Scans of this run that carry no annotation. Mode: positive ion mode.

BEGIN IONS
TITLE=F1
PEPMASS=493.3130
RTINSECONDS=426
493.313 100
427.185 13
259.197 11
288.920 9
364.212 9
440.254 8
373.008 7
399.148 7
361.065 7
372.902 7
334.958 6
342.071 6
474.264 6
476.087 6
END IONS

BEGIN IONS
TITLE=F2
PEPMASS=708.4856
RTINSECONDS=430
708.494 100
597.825 16
415.260 14
620.841 14
103.042 14
89.059 13
434.728 13
179.075 12
221.075 12
305.121 12
234.195 11
159.062 11
232.085 11
333.048 11
END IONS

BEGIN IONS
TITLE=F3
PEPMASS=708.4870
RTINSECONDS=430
708.488 100
233.191 24
691.452 16
277.214 12
234.184 12
147.083 8
388.876 8
280.168 7
622.599 7
222.126 7
376.893 7
692.456 7
121.058 6
217.124 6
END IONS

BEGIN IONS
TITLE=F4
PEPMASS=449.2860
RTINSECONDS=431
449.291 100
226.918 11
124.075 10
204.988 9
358.963 8
306.868 7
388.999 7
447.313 7
322.847 7
389.973 7
429.166 6
276.854 5
261.922 4
303.032 4
END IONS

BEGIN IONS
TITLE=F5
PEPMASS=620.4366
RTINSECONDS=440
620.441 100
603.396 24
133.080 21
89.060 18
604.427 12
491.292 10
277.196 9
486.801 9
408.974 7
527.127 7
177.111 7
604.393 7
315.201 6
233.185 6
END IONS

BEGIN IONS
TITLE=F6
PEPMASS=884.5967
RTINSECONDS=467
884.590 100
233.189 27
147.080 25
133.083 20
165.086 17
277.215 17
89.061 13
867.590 12
122.067 12
185.000 11
452.871 11
121.067 10
262.099 10
301.161 10
END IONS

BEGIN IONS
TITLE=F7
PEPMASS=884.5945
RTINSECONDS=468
884.601 100
233.190 48
234.192 19
277.239 19
133.082 13
277.211 13
496.811 11
275.230 10
135.091 9
200.100 9
717.779 8
774.973 8
87.045 8
369.050 8
END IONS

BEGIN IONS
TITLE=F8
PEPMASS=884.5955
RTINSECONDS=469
884.600 100
233.195 24
133.085 12
89.059 11
867.577 10
233.172 8
177.111 7
277.210 7
121.063 6
234.223 6
792.899 5
266.953 5
134.093 5
367.833 5
END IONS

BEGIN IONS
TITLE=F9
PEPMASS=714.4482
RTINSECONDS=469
714.448 100
711.514 7
710.496 6
287.149 4
199.094 4
463.256 4
171.063 3
155.065 3
262.098 3
479.247 3
465.268 3
435.066 2
171.096 2
391.195 2
END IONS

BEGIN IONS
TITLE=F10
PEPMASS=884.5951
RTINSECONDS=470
884.598 100
233.193 20
277.206 16
322.270 12
278.218 11
561.356 10
817.464 10
121.057 9
867.584 9
248.210 9
167.123 9
279.225 9
655.354 9
80.947 9
END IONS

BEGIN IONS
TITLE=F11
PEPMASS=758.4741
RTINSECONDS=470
758.475 100
755.536 8
754.514 6
243.116 5
133.085 4
673.996 4
507.273 3
303.152 3
331.176 3
375.196 3
479.251 3
391.201 3
695.453 3
737.429 3
END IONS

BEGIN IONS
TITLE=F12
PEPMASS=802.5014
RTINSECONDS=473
802.501 100
798.559 11
799.549 10
91.069 6
551.314 6
391.200 6
315.176 5
287.150 4
265.160 4
285.187 4
287.125 4
377.233 4
227.029 4
419.249 4
END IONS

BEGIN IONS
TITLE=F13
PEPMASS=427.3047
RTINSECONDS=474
315.178 100
427.298 51
233.185 18
316.176 12
277.208 11
121.055 11
351.007 10
209.112 10
271.878 10
164.922 9
206.914 9
221.142 8
272.162 8
378.105 8
END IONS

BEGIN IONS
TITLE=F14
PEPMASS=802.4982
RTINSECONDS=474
802.497 100
798.542 17
551.293 10
171.069 7
191.103 6
246.105 5
720.942 4
676.410 4
797.552 4
89.062 4
247.134 4
134.086 3
679.234 3
233.190 3
END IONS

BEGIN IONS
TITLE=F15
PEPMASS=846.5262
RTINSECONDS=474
846.526 100
842.590 22
479.250 10
825.537 9
843.564 9
807.999 7
185.069 6
212.914 6
266.923 6
281.057 6
844.629 6
813.002 6
135.085 5
417.814 5
END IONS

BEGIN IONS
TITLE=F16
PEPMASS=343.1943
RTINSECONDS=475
343.196 100
251.081 22
242.113 15
121.063 13
297.995 12
138.045 11
250.962 10
341.146 10
181.035 10
321.117 9
177.109 8
339.834 6
205.986 6
END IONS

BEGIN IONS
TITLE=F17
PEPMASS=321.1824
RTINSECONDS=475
321.184 100
299.069 11
197.039 9
133.042 8
237.080 8
117.999 8
134.100 8
220.997 6
167.023 6
275.225 6
201.013 5
207.012 5
228.985 5
277.090 5
END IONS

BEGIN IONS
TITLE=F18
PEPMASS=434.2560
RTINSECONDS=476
434.256 100
432.249 31
431.259 20
188.110 11
415.263 11
431.747 11
209.113 10
199.094 10
215.141 10
283.171 10
363.082 10
419.227 9
89.055 9
177.112 9
END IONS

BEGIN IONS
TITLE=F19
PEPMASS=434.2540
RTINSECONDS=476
434.256 100
89.059 35
431.752 21
102.070 17
327.207 17
304.209 16
265.168 15
432.243 15
166.085 13
322.255 13
293.156 13
399.442 11
367.203 11
177.114 10
END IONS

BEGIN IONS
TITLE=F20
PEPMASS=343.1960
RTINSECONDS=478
343.194 100
218.096 11
248.859 10
132.072 8
163.994 8
158.933 8
277.093 8
240.897 6
268.972 6
269.010 6
225.048 5
298.028 5
END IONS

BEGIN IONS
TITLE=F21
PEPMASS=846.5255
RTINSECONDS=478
846.533 100
842.571 22
807.987 12
611.315 8
808.996 8
243.123 8
507.281 8
246.108 7
649.320 7
232.082 6
259.117 6
287.148 6
843.485 6
774.820 6
END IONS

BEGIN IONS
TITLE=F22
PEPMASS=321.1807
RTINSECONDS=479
321.180 100
189.880 9
218.092 7
131.085 6
148.058 6
205.086 6
149.134 6
304.361 6
199.142 5
279.158 5
207.049 5
316.072 5
149.012 4
208.174 4
END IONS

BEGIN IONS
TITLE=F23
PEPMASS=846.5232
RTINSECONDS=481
846.529 100
133.089 19
842.566 12
243.117 12
808.005 11
611.337 10
507.299 8
149.093 7
165.091 7
391.185 7
217.174 6
226.087 6
280.909 6
696.786 6
END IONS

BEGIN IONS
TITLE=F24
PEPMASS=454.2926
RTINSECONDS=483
451.293 100
133.085 51
445.285 40
277.216 24
209.118 23
248.129 23
99.080 21
269.906 21
446.270 21
120.988 21
131.069 21
382.942 21
382.992 21
386.720 21
END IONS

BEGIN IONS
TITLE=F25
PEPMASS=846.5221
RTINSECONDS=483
846.527 100
808.004 10
842.562 9
842.623 9
843.567 8
479.977 7
232.094 7
278.213 7
785.455 6
733.420 6
155.058 6
214.126 5
635.733 5
841.530 5
END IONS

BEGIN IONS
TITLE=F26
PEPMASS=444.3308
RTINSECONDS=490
427.303 100
315.179 97
133.086 51
121.061 32
428.308 32
233.191 16
277.215 14
316.192 12
165.095 12
89.064 10
167.023 9
150.071 8
321.237 8
177.108 8
END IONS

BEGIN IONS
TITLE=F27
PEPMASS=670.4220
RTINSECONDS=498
670.423 100
347.170 6
597.328 5
667.464 5
243.119 4
303.141 4
199.105 3
183.098 3
155.065 3
666.478 3
435.218 3
133.086 3
218.077 3
157.066 3
END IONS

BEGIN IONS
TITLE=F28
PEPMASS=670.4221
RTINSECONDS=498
670.422 100
243.119 5
391.198 5
155.067 4
435.216 4
199.091 4
331.174 4
667.421 4
537.313 3
668.277 3
258.139 3
183.096 3
287.142 3
171.058 3
END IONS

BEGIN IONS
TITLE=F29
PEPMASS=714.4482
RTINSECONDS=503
714.447 100
710.488 7
171.063 7
199.093 7
243.121 5
375.195 5
711.423 5
463.248 4
271.144 4
217.098 4
233.190 4
692.457 3
168.102 3
287.132 3
END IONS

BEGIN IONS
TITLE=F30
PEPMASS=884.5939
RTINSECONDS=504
884.593 100
147.080 19
277.216 19
867.552 15
89.063 12
347.154 12
233.194 10
709.188 10
866.900 8
523.273 7
388.213 7
565.836 7
658.484 7
177.113 7
END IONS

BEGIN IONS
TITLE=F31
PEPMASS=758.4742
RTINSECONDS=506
758.470 100
754.536 9
287.151 6
419.205 6
523.273 5
755.534 5
331.172 4
133.085 4
348.166 4
508.292 4
685.379 4
347.162 4
391.168 4
259.113 4
END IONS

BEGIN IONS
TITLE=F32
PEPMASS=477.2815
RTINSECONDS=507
477.283 100
475.268 11
232.129 7
251.074 5
165.092 5
474.341 5
233.199 4
177.106 4
435.724 4
459.276 4
169.047 3
277.214 3
89.058 3
221.150 3
END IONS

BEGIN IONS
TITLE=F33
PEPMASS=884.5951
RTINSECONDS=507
884.602 100
133.085 20
121.062 16
233.195 14
277.215 14
140.069 12
803.794 10
482.823 10
869.567 10
867.569 8
89.058 8
163.116 8
274.953 8
87.038 8
END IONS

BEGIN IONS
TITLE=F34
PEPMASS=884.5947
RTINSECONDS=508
884.598 100
233.191 27
133.086 24
149.097 16
821.063 14
868.573 14
867.568 14
692.688 13
397.249 11
257.134 11
725.352 10
862.562 10
89.056 10
147.081 10
END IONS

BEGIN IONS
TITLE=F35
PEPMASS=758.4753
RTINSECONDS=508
758.475 100
183.105 5
463.268 5
218.058 4
88.047 4
215.086 4
419.224 4
639.359 4
721.653 4
755.537 4
327.016 3
437.212 3
155.069 3
169.014 3
END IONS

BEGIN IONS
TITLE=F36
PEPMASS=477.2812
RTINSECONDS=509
477.281 100
475.277 38
121.062 20
411.234 18
252.867 13
475.770 13
144.074 13
233.191 13
350.159 12
474.357 12
121.085 12
454.219 12
113.138 11
467.773 11
END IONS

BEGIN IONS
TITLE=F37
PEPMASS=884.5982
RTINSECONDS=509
884.586 100
277.213 31
133.084 22
89.058 19
87.042 17
147.080 17
313.046 17
177.112 16
435.232 15
165.093 14
577.763 12
221.115 12
244.897 12
134.087 11
END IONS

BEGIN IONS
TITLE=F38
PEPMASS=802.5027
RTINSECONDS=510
802.500 100
798.545 13
246.105 7
507.268 7
435.222 6
211.145 5
343.197 5
551.305 5
215.086 4
523.276 4
798.843 4
199.092 4
402.975 4
697.441 4
END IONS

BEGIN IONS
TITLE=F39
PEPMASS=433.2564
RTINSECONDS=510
433.260 100
431.251 12
177.106 9
121.065 7
196.085 7
431.737 5
173.078 4
301.794 4
89.062 4
128.948 4
304.201 4
257.128 4
160.940 3
233.191 3
END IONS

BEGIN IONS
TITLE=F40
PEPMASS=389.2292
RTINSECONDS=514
389.227 100
387.222 53
387.720 14
271.910 8
182.113 7
132.054 7
371.218 7
256.950 7
193.000 6
226.964 5
186.991 5
313.952 5
134.096 5
372.207 4
END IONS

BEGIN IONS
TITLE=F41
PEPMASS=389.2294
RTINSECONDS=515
389.232 100
387.224 48
161.068 15
214.968 12
324.873 11
299.173 10
387.715 9
321.196 8
208.037 7
328.096 7
276.908 6
188.940 6
196.003 6
148.974 6
END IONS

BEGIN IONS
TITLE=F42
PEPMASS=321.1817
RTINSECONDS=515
321.181 100
237.029 17
84.970 13
218.096 12
156.035 11
265.000 11
239.178 11
298.996 11
125.986 8
233.078 8
283.855 8
317.895 8
130.993 8
319.155 8
END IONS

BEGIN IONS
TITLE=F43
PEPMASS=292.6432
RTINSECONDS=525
281.135 100
290.141 63
282.136 26
95.076 14
287.036 13
93.071 12
223.021 11
270.998 10
240.075 10
291.137 9
290.722 8
END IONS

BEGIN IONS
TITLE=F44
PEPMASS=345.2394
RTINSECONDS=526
345.237 100
281.136 18
290.138 11
327.171 11
343.193 11
130.054 10
329.207 9
341.104 9
342.990 8
251.081 7
327.200 6
299.070 6
133.086 5
END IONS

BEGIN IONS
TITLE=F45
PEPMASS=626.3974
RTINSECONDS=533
626.394 100
199.091 7
287.147 4
562.273 4
623.359 4
579.271 3
375.205 3
543.251 3
127.037 3
236.213 3
262.117 3
567.319 3
235.201 3
155.067 2
END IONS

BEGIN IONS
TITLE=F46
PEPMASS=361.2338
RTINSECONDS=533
361.232 100
359.221 16
311.020 8
195.126 8
133.089 7
93.070 7
274.136 7
121.066 5
133.033 5
309.155 5
158.931 4
204.153 3
END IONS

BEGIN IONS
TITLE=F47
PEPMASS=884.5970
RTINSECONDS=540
884.591 100
233.188 18
277.211 17
133.086 11
375.201 10
867.566 9
374.800 8
177.112 8
638.825 7
877.684 7
234.195 7
89.063 6
762.542 6
147.086 6
END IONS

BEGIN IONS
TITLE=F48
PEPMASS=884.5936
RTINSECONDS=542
884.598 100
233.193 34
177.109 17
867.556 12
283.176 12
869.626 12
375.204 11
522.791 11
278.227 11
404.120 11
147.080 9
163.107 9
628.596 9
278.208 8
END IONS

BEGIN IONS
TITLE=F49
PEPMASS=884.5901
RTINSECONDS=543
884.586 100
277.211 43
233.197 17
234.194 15
452.253 13
258.029 13
774.783 10
150.064 9
167.020 9
467.091 9
283.028 9
758.457 9
147.081 8
321.242 8
END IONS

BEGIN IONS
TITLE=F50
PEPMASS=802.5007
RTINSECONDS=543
802.501 100
798.548 13
799.557 10
524.272 6
568.298 5
551.302 5
277.049 5
572.938 4
89.059 4
230.110 4
463.248 4
199.094 4
493.017 4
287.110 4
END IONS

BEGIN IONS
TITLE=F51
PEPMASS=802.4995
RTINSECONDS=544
802.500 100
798.552 7
781.534 5
464.261 5
800.418 5
463.273 4
771.461 4
782.522 4
347.166 4
551.310 4
799.530 4
605.218 3
786.009 3
304.132 3
END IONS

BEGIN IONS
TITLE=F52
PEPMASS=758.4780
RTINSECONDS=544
758.474 100
754.524 7
243.122 6
287.151 5
685.388 5
435.216 4
755.467 4
755.526 4
737.403 4
188.067 4
331.176 4
183.088 3
214.121 3
177.098 3
END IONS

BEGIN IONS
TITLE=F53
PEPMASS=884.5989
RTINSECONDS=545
884.595 100
89.059 23
233.193 11
134.086 9
121.060 8
273.226 8
133.084 8
231.203 8
621.701 6
467.873 6
178.119 5
193.131 5
265.168 5
268.936 5
END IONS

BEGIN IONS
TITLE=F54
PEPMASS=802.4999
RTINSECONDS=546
802.502 100
798.551 14
798.592 9
259.138 7
243.106 7
799.569 7
757.338 6
533.249 6
479.251 6
798.469 6
276.098 6
199.102 5
391.192 5
596.349 5
END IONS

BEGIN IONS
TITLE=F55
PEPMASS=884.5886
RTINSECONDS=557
884.594 100
625.199 24
140.068 22
89.060 17
233.187 16
277.215 16
233.155 10
496.092 10
600.949 10
463.238 9
757.477 9
96.917 9
115.054 9
146.103 8
END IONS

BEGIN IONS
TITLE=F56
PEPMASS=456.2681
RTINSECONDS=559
456.266 100
453.265 24
89.060 20
171.065 16
454.495 16
376.089 14
121.061 12
343.176 12
166.088 12
453.747 12
248.129 11
445.776 11
277.202 11
306.151 10
END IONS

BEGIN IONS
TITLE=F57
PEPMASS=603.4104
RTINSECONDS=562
603.416 100
133.083 58
277.215 33
177.107 20
233.186 18
491.270 14
165.085 13
121.065 12
360.229 11
260.214 11
492.290 11
429.750 9
425.983 9
134.086 8
END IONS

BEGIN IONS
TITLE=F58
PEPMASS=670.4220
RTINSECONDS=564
670.423 100
243.115 4
666.466 4
597.328 4
391.196 3
303.141 3
667.446 3
153.131 3
331.167 3
472.425 2
667.265 2
147.079 2
434.265 2
598.825 2
END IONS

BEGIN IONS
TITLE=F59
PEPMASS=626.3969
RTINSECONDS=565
626.395 100
329.137 9
199.094 6
375.203 6
171.060 5
623.458 5
553.301 4
391.187 3
157.075 2
347.164 2
166.152 2
276.221 2
170.090 2
622.444 2
END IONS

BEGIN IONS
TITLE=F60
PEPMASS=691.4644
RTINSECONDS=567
277.217 100
177.112 83
233.187 81
691.469 79
163.112 45
581.348 44
147.079 42
321.243 40
278.212 38
133.087 37
233.165 35
309.164 34
353.196 33
175.105 30
END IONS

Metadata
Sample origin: Citrus sinensis
Acquired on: maXis 4G
Study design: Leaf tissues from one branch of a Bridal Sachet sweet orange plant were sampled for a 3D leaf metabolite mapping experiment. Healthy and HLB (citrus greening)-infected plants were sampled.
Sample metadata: material: leaf; extract: ethanol (100%)
Study: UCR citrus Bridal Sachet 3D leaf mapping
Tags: citrus, orange, HLB, greening, leaf
